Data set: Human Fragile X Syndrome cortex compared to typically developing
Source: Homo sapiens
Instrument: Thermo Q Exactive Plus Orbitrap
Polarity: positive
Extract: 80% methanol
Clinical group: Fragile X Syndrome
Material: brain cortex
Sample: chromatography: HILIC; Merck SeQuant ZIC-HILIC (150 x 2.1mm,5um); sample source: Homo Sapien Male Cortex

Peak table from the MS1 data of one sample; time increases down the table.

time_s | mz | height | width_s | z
470 | 210.097 | 1.9e5 | 17 | -
470 | 219.134 | 1.9e5 | 14 | -
470 | 349.117 | 1.5e5 | 13 | -
470 | 354.077 | 1.5e5 | 10 | -
470 | 257.975 | 1.4e5 | 10 | -
470 | 448.174 | 1.4e5 | 7 | -
470 | 158.081 | 9.5e4 | 7 | -
470 | 112.087 | 7.5e4 | 28 | -
471 | 119.086 | 6.1e5 | 83 | -
471 | 361.087 | 4.5e5 | 17 | -
471 | 251.123 | 4.2e5 | 13 | -
471 | 269.094 | 3.4e5 | 14 | -
471 | 150.027 | 1.2e5 | 61 | -
473 | 129.066 | 5.9e5 | 4 | -
474 | 93.045 | 4.9e5 | 11 | -
474 | 135.081 | 3.9e5 | 9 | -
474 | 157.074 | 2.4e5 | 9 | -
474 | 768.121 | 2.0e5 | 17 | -
476 | 106.087 | 4.1e5 | 13 | -
476 | 178.059 | 3.5e5 | 9 | -
476 | 283.110 | 2.3e5 | 11 | -
477 | 537.194 | 4.3e5 | 16 | -
477 | 261.118 | 3.4e5 | 16 | -
479 | 233.113 | 3.3e5 | 17 | -
480 | 125.000 | 4.6e5 | 16 | -
480 | 262.103 | 4.5e5 | 11 | -
481 | 87.079 | 5.2e5 | 9 | -
483 | 136.062 | 3.3e5 | 14 | -
484 | 210.054 | 2.7e5 | 14 | -
487 | 87.079 | 5.7e5 | 20 | -
487 | 72.056 | 4.8e5 | 27 | -
496 | 264.143 | 4.8e5 | 20 | -
498 | 361.164 | 4.7e5 | 16 | -
498 | 92.037 | 3.9e5 | 117 | -
498 | 132.110 | 3.5e5 | 14 | -
500 | 112.112 | 3.9e5 | 21 | -
500 | 315.115 | 2.7e5 | 9 | -
501 | 210.072 | 3.1e5 | 11 | -
503 | 186.106 | 5.3e5 | 21 | -
503 | 152.032 | 3.0e5 | 9 | -
504 | 173.092 | 1.8e5 | 11 | -
506 | 220.081 | 3.3e5 | 9 | -
506 | 85.042 | 2.4e5 | 11 | -
507 | 146.165 | 6.0e5 | 68 | -
507 | 114.111 | 2.0e5 | 23 | -
507 | 102.092 | 1.6e5 | 13 | -
508 | 120.066 | 2.6e5 | 23 | -
510 | 367.149 | 5.1e5 | 17 | -
510 | 108.012 | 4.1e5 | 14 | -
510 | 171.076 | 3.8e5 | 16 | -
510 | 130.064 | 3.2e5 | 10 | -
510 | 251.036 | 2.8e5 | 9 | -
510 | 225.131 | 1.5e5 | 25 | -
511 | 184.181 | 2.7e5 | 94 | -
511 | 199.119 | 1.8e5 | 13 | -
511 | 212.212 | 1.8e5 | 50 | -
511 | 127.021 | 1.2e5 | 9 | -
513 | 251.069 | 6.0e5 | 20 | -
513 | 235.129 | 3.9e5 | 13 | -
513 | 148.004 | 2.6e5 | 17 | -
513 | 290.080 | 2.0e5 | 14 | -
514 | 265.122 | 2.6e5 | 16 | -
516 | 278.124 | 3.9e5 | 24 | -
517 | 104.066 | 3.7e5 | 20 | -
517 | 288.119 | 3.1e5 | 20 | -
517 | 212.053 | 2.0e5 | 20 | -
517 | 228.117 | 1.5e5 | 14 | -
518 | 202.071 | 5.6e5 | 21 | -
518 | 104.077 | 2.2e5 | 18 | -
518 | 201.160 | 1.5e5 | 16 | -
518 | 311.090 | 1.3e5 | 16 | -
520 | 664.807 | 3.0e5 | 7 | -
521 | 148.054 | 4.7e5 | 10 | -
521 | 233.059 | 3.4e5 | 21 | -
521 | 210.087 | 1.9e5 | 11 | -
523 | 711.863 | 5.2e5 | 18 | -
523 | 252.108 | 4.3e5 | 21 | -
523 | 162.022 | 2.0e5 | 23 | -
523 | 129.055 | 1.9e5 | 27 | -
523 | 513.138 | 1.6e5 | 11 | -
524 | 346.047 | 4.3e5 | 16 | -
524 | 79.042 | 3.2e5 | 24 | -
524 | 385.118 | 1.9e5 | 17 | -
524 | 211.056 | 1.7e5 | 27 | -
524 | 315.142 | 1.3e5 | 7 | -
525 | 184.056 | 2.3e5 | 21 | -
525 | 830.757 | 2.0e5 | 6 | -
525 | 250.093 | 1.9e5 | 10 | -
525 | 148.049 | 1.9e5 | 11 | -
525 | 340.027 | 1.4e5 | 16 | -
525 | 102.128 | 1.3e5 | 17 | -
525 | 130.086 | 1.2e5 | 16 | -
527 | 906.098 | 3.0e5 | 14 | -
527 | 830.503 | 2.5e5 | 13 | -
527 | 205.118 | 2.3e5 | 20 | -
527 | 523.146 | 2.1e5 | 14 | -
527 | 261.108 | 1.8e5 | 18 | -
527 | 320.037 | 1.5e5 | 20 | -
528 | 103.059 | 3.9e5 | 23 | -
528 | 184.047 | 2.5e5 | 18 | -
528 | 184.087 | 2.3e5 | 21 | -
528 | 104.060 | 2.1e5 | 18 | -
528 | 148.042 | 2.0e5 | 11 | -
528 | 163.054 | 1.3e5 | 17 | -
530 | 431.119 | 5.6e5 | 17 | -
530 | 246.156 | 3.2e5 | 33 | -
530 | 766.467 | 2.3e5 | 18 | -
530 | 128.071 | 2.3e5 | 23 | -
530 | 87.047 | 2.1e5 | 16 | -
530 | 166.086 | 2.0e5 | 101 | -
530 | 237.164 | 1.8e5 | 21 | -
530 | 222.029 | 1.7e5 | 20 | -
530 | 302.134 | 1.6e5 | 18 | -
530 | 104.062 | 1.2e5 | 8 | -
531 | 664.740 | 4.7e5 | 10 | -
531 | 830.420 | 4.2e5 | 18 | -
531 | 148.068 | 3.3e5 | 18 | -
531 | 399.129 | 2.8e5 | 16 | -
531 | 767.006 | 2.2e5 | 6 | -
531 | 177.053 | 1.0e5 | 16 | -
532 | 453.100 | 2.2e5 | 10 | -
532 | 204.226 | 1.4e5 | 46 | -
534 | 70.029 | 5.3e5 | 24 | -
534 | 131.034 | 4.6e5 | 21 | -
534 | 98.024 | 3.3e5 | 20 | -
534 | 254.019 | 1.9e5 | 25 | -
534 | 102.092 | 1.7e5 | 73 | -
534 | 221.113 | 1.5e5 | 20 | -
534 | 85.042 | 1.5e5 | 11 | -
534 | 189.098 | 1.5e5 | 10 | -
534 | 200.201 | 1.1e5 | 8 | -
535 | 85.029 | 4.8e5 | 17 | -
535 | 76.040 | 4.6e5 | 16 | -
535 | 905.823 | 3.7e5 | 25 | -
535 | 305.182 | 2.8e5 | 20 | -
535 | 130.045 | 2.8e5 | 18 | -
535 | 678.105 | 2.8e5 | 24 | -
535 | 219.097 | 1.9e5 | 21 | -
535 | 259.190 | 1.9e5 | 193 | -
535 | 421.110 | 1.8e5 | 14 | -
535 | 129.102 | 1.8e5 | 91 | -
535 | 166.063 | 1.8e5 | 10 | -
535 | 247.092 | 1.5e5 | 21 | -
535 | 195.061 | 1.3e5 | 21 | -
537 | 285.119 | 5.2e5 | 24 | -
537 | 184.062 | 4.0e5 | 25 | -
537 | 830.337 | 3.0e5 | 14 | -
537 | 195.003 | 2.7e5 | 30 | -
537 | 120.066 | 1.6e5 | 27 | -
537 | 133.097 | 1.3e5 | 13 | -
537 | 156.013 | 1.2e5 | 16 | -
538 | 156.069 | 4.0e5 | 25 | -
538 | 115.087 | 3.6e5 | 20 | -
538 | 345.077 | 2.7e5 | 20 | -
538 | 168.044 | 2.6e5 | 11 | -
538 | 218.150 | 2.5e5 | 24 | -
538 | 156.088 | 2.3e5 | 20 | -
538 | 248.160 | 1.8e5 | 14 | -
538 | 481.251 | 1.7e5 | 14 | -
540 | 112.087 | 3.1e5 | 21 | -
540 | 336.140 | 1.7e5 | 18 | -
540 | 139.050 | 1.7e5 | 13 | -
540 | 388.342 | 1.4e5 | 163 | -
541 | 712.007 | 6.0e5 | 25 | -
541 | 560.078 | 4.9e5 | 24 | -
541 | 179.129 | 4.8e5 | 17 | -
541 | 111.056 | 3.7e5 | 27 | -
541 | 664.472 | 3.7e5 | 25 | -
541 | 82.053 | 2.3e5 | 16 | -
541 | 114.055 | 2.1e5 | 24 | -
541 | 198.085 | 2.0e5 | 24 | -
541 | 830.840 | 1.8e5 | 14 | -
541 | 373.072 | 1.3e5 | 10 | -
541 | 96.045 | 9.8e4 | 14 | -
542 | 766.621 | 5.4e5 | 16 | -
542 | 712.078 | 5.1e5 | 29 | -
542 | 766.697 | 4.7e5 | 21 | -
542 | 111.069 | 4.4e5 | 20 | -
542 | 767.083 | 1.8e5 | 19 | -
542 | 239.149 | 1.4e5 | 90 | -
542 | 279.085 | 1.1e5 | 11 | -
544 | 618.073 | 3.9e5 | 21 | -
544 | 150.027 | 1.2e5 | 55 | -
544 | 205.108 | 1.1e5 | 9 | -
545 | 766.852 | 5.5e5 | 10 | -
545 | 173.021 | 5.1e5 | 24 | -
545 | 664.539 | 4.1e5 | 10 | -
545 | 243.135 | 3.9e5 | 23 | -
545 | 70.066 | 3.3e5 | 23 | -
545 | 618.199 | 3.0e5 | 29 | -
545 | 180.113 | 2.5e5 | 18 | -
545 | 162.076 | 2.5e5 | 23 | -
545 | 81.045 | 2.4e5 | 24 | -
545 | 219.134 | 1.9e5 | 14 | -
545 | 178.097 | 1.8e5 | 20 | -
545 | 906.095 | 1.6e5 | 11 | -
547 | 263.111 | 5.4e5 | 17 | -
547 | 241.142 | 5.2e5 | 23 | -
547 | 452.217 | 4.6e5 | 23 | -
547 | 766.775 | 4.3e5 | 21 | -
547 | 766.930 | 3.7e5 | 10 | -
547 | 766.544 | 3.4e5 | 9 | -
547 | 110.076 | 2.8e5 | 13 | -
547 | 906.006 | 1.9e5 | 19 | -
547 | 249.054 | 1.5e5 | 18 | -
547 | 267.145 | 1.3e5 | 17 | -
548 | 617.947 | 5.1e5 | 14 | -
548 | 112.051 | 4.4e5 | 19 | -
548 | 202.107 | 1.5e5 | 21 | -
548 | 124.041 | 1.2e5 | 26 | -
548 | 511.096 | 1.2e5 | 16 | -
548 | 188.055 | 1.1e5 | 7 | -
549 | 664.606 | 4.5e5 | 16 | -
549 | 284.053 | 2.8e5 | 19 | -
549 | 271.104 | 2.8e5 | 27 | -
549 | 830.589 | 2.4e5 | 43 | -
549 | 830.756 | 1.9e5 | 23 | -
549 | 417.377 | 9.3e4 | 49 | -
551 | 664.674 | 5.1e5 | 13 | -
551 | 178.009 | 1.2e5 | 10 | -
552 | 711.935 | 5.0e5 | 21 | -
552 | 711.792 | 3.2e5 | 20 | -
552 | 617.822 | 2.8e5 | 45 | 2
552 | 138.055 | 2.4e5 | 23 | -
552 | 182.165 | 1.8e5 | 55 | -
552 | 113.000 | 1.7e5 | 17 | -
552 | 300.084 | 1.4e5 | 23 | -
552 | 289.051 | 1.2e5 | 6 | -
552 | 197.041 | 1.1e5 | 9 | -
554 | 767.007 | 2.7e5 | 10 | -
554 | 204.087 | 2.7e5 | 22 | -
554 | 309.111 | 2.3e5 | 32 | -
554 | 305.080 | 1.9e5 | 17 | -
554 | 830.423 | 1.7e5 | 14 | -
554 | 337.079 | 1.5e5 | 13 | -
554 | 249.063 | 1.2e5 | 14 | -
554 | 325.043 | 9.9e4 | 9 | -
554 | 213.160 | 9.0e4 | 35 | -
554 | 101.071 | 8.4e4 | 25 | -
554 | 167.154 | 7.0e4 | 36 | -
555 | 233.126 | 2.9e5 | 16 | -
555 | 608.088 | 2.7e5 | 19 | -
555 | 270.100 | 2.5e5 | 16 | -
555 | 212.087 | 2.3e5 | 19 | -
555 | 324.059 | 2.1e5 | 20 | -
555 | 298.101 | 1.7e5 | 14 | -
555 | 100.022 | 1.6e5 | 20 | -
555 | 664.941 | 1.4e5 | 12 | -
555 | 125.038 | 1.3e5 | 36 | -
555 | 705.939 | 1.0e5 | 22 | -
555 | 97.992 | 9.3e4 | 28 | -
555 | 282.118 | 8.6e4 | 9 | -
555 | 248.160 | 7.7e4 | 7 | -
557 | 198.076 | 4.9e5 | 19 | -
557 | 205.082 | 2.5e5 | 17 | -
557 | 297.034 | 2.0e5 | 17 | -
557 | 664.874 | 1.5e5 | 32 | -
557 | 190.082 | 1.2e5 | 14 | -
558 | 109.076 | 1.2e5 | 26 | -
558 | 163.054 | 1.2e5 | 49 | -
558 | 290.171 | 9.6e4 | 14 | -
558 | 157.134 | 9.1e4 | 36 | -
558 | 125.071 | 7.9e4 | 35 | -
560 | 664.407 | 2.1e5 | 20 | -
560 | 333.177 | 6.8e4 | 6 | -
560 | 150.058 | 6.6e4 | 9 | -
561 | 260.053 | 3.0e5 | 22 | -
561 | 347.229 | 2.1e5 | 10 | -
561 | 126.103 | 2.0e5 | 20 | -
561 | 234.077 | 1.8e5 | 22 | -
561 | 275.171 | 1.3e5 | 12 | -
561 | 618.449 | 1.3e5 | 25 | -
561 | 250.051 | 9.9e4 | 10 | -
561 | 185.990 | 8.9e4 | 13 | -
561 | 317.218 | 6.1e4 | 10 | -
562 | 215.154 | 3.6e5 | 16 | -
562 | 261.155 | 2.0e5 | 17 | -
562 | 114.111 | 1.7e5 | 164 | -
562 | 363.187 | 1.4e5 | 14 | -
562 | 144.138 | 1.0e5 | 28 | -
562 | 120.102 | 8.5e4 | 23 | -
562 | 164.128 | 7.8e4 | 38 | -
562 | 592.808 | 7.0e4 | 10 | -
562 | 255.064 | 6.1e4 | 12 | -
564 | 262.151 | 1.8e5 | 10 | -
564 | 303.177 | 1.5e5 | 13 | -
564 | 205.022 | 1.3e5 | 10 | -
564 | 263.013 | 1.3e5 | 9 | -
564 | 234.145 | 1.3e5 | 16 | -
564 | 191.139 | 9.5e4 | 12 | -
564 | 272.135 | 9.0e4 | 13 | -
564 | 96.045 | 8.3e4 | 29 | -
564 | 83.015 | 6.9e4 | 12 | -
565 | 164.008 | 4.9e5 | 19 | -
565 | 262.103 | 3.7e5 | 23 | -
565 | 148.072 | 3.6e5 | 17 | -
565 | 204.134 | 1.3e5 | 15 | -
565 | 288.119 | 1.0e5 | 25 | -
565 | 343.012 | 1.0e5 | 12 | -
565 | 383.105 | 9.1e4 | 15 | -
565 | 176.067 | 8.6e4 | 16 | -
567 | 277.139 | 5.6e5 | 15 | 1
567 | 220.004 | 2.0e5 | 16 | -
567 | 305.145 | 1.1e5 | 15 | -
567 | 143.118 | 6.0e4 | 13 | -
568 | 185.111 | 4.4e5 | 12 | -
568 | 175.083 | 2.7e5 | 16 | -
568 | 191.066 | 2.2e5 | 16 | -
568 | 305.027 | 1.7e5 | 15 | -
568 | 767.163 | 1.7e5 | 19 | -
568 | 327.122 | 1.1e5 | 9 | -
568 | 174.076 | 1.1e5 | 16 | -
568 | 120.966 | 1.1e5 | 16 | -
568 | 172.116 | 7.8e4 | 39 | -
568 | 201.016 | 7.6e4 | 13 | -
568 | 125.108 | 6.0e4 | 13 | -
568 | 142.123 | 5.9e4 | 10 | -
568 | 830.841 | 5.5e4 | 12 | -
570 | 283.045 | 5.2e5 | 16 | -
570 | 191.103 | 2.4e5 | 17 | -
570 | 292.114 | 2.1e5 | 16 | -
570 | 706.082 | 1.6e5 | 26 | -
570 | 712.435 | 1.5e5 | 12 | -
570 | 284.197 | 1.3e5 | 58 | -
570 | 266.080 | 1.0e5 | 19 | -
570 | 422.978 | 9.5e4 | 10 | -
570 | 140.126 | 8.9e4 | 40 | -
570 | 272.089 | 8.8e4 | 16 | -
571 | 706.368 | 1.1e5 | 29 | -
571 | 112.095 | 1.0e5 | 49 | -
571 | 401.918 | 6.4e4 | 6 | -
573 | 235.092 | 4.7e5 | 17 | -
573 | 349.054 | 1.9e5 | 19 | -
573 | 623.194 | 9.1e4 | 14 | -
574 | 100.076 | 1.4e5 | 127 | -
574 | 502.945 | 1.4e5 | 9 | -
574 | 187.071 | 1.4e5 | 20 | -
574 | 299.970 | 1.3e5 | 13 | -
574 | 379.936 | 1.3e5 | 13 | -
574 | 117.102 | 8.2e4 | 25 | -
574 | 545.987 | 7.8e4 | 7 | -
576 | 384.150 | 3.5e5 | 16 | 1
576 | 162.076 | 2.8e5 | 20 | -
576 | 712.365 | 1.8e5 | 42 | -
576 | 293.098 | 1.0e5 | 17 | -
576 | 335.064 | 8.7e4 | 14 | -
576 | 214.099 | 8.2e4 | 30 | -
576 | 89.071 | 6.8e4 | 20 | -
576 | 261.119 | 6.6e4 | 9 | -
577 | 344.085 | 5.6e5 | 16 | 1
577 | 190.107 | 1.3e5 | 164 | -
577 | 251.070 | 7.0e4 | 13 | -
578 | 459.902 | 2.3e5 | 12 | -
578 | 144.066 | 1.8e5 | 22 | -
578 | 338.076 | 1.7e5 | 17 | -
578 | 593.184 | 1.4e5 | 20 | -
578 | 206.066 | 8.1e4 | 16 | -
578 | 270.064 | 7.2e4 | 10 | -
578 | 95.086 | 7.0e4 | 12 | -
578 | 97.029 | 5.9e4 | 14 | -
580 | 176.961 | 5.6e5 | 20 | -
580 | 256.928 | 2.5e5 | 20 | -
580 | 225.131 | 1.6e5 | 63 | -
580 | 217.082 | 1.6e5 | 23 | -
580 | 161.980 | 1.1e5 | 27 | -
580 | 158.951 | 8.9e4 | 14 | -
580 | 398.129 | 7.5e4 | 13 | -
580 | 677.492 | 7.0e4 | 14 | -
581 | 221.077 | 2.4e5 | 16 | -
581 | 710.650 | 1.7e5 | 22 | -
581 | 664.405 | 9.4e4 | 13 | -
581 | 205.086 | 8.1e4 | 35 | -
581 | 150.058 | 6.5e4 | 12 | -
581 | 177.958 | 6.3e4 | 13 | -
581 | 268.103 | 6.2e4 | 7 | -
581 | 319.125 | 5.7e4 | 7 | -
583 | 219.134 | 4.4e5 | 20 | -
583 | 209.059 | 4.0e5 | 20 | -
583 | 144.102 | 2.7e5 | 30 | -
583 | 248.088 | 1.7e5 | 33 | -
583 | 438.842 | 9.2e4 | 11 | -
583 | 126.091 | 8.5e4 | 33 | -
584 | 146.980 | 3.7e5 | 13 | -
584 | 416.860 | 3.1e5 | 14 | -
584 | 203.007 | 2.4e5 | 30 | -
584 | 131.118 | 1.8e5 | 42 | -
584 | 102.128 | 1.4e5 | 62 | -
584 | 259.957 | 1.1e5 | 17 | -
584 | 594.183 | 9.9e4 | 17 | -
584 | 373.322 | 8.1e4 | 29 | -
586 | 621.569 | 5.3e5 | 29 | -
586 | 336.894 | 2.2e5 | 19 | -
586 | 594.434 | 1.5e5 | 26 | -
586 | 84.081 | 1.3e5 | 72 | -
586 | 212.085 | 6.7e4 | 19 | -
587 | 621.193 | 5.7e5 | 21 | -
587 | 712.293 | 2.6e5 | 13 | -
587 | 290.146 | 2.4e5 | 26 | -
587 | 710.792 | 1.2e5 | 14 | -
587 | 593.309 | 8.9e4 | 20 | -
